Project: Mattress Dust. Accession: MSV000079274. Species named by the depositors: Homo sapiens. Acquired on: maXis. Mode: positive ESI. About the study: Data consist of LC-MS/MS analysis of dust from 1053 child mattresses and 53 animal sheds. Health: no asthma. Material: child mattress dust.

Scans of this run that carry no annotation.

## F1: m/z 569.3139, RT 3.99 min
m/z I
568.301 2
569.314 100

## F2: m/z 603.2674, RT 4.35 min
m/z I
209.047 6
227.059 42
228.063 8
245.069 61
246.072 8
263.081 35
264.083 6
415.164 100
416.167 23
417.167 7
433.174 3

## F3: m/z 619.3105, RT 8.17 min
m/z I
499.361 11
617.374 7
619.309 100

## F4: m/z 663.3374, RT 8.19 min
m/z I
543.390 3
663.336 100

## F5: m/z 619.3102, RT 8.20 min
m/z I
499.359 8
617.380 8
619.309 100

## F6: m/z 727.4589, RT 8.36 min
m/z I
727.458 100

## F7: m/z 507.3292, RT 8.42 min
m/z I
133.087 1
155.069 3
171.067 2
177.109 2
183.096 2
381.191 3
421.222 3
507.330 100

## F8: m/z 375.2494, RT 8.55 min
m/z I
233.068 6
338.341 5
339.342 8
356.352 5
375.250 100

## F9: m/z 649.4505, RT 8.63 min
m/z I
649.450 100

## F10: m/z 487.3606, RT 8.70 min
m/z I
487.358 100

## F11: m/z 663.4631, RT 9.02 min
m/z I
663.463 100

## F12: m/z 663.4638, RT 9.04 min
m/z I
663.465 100
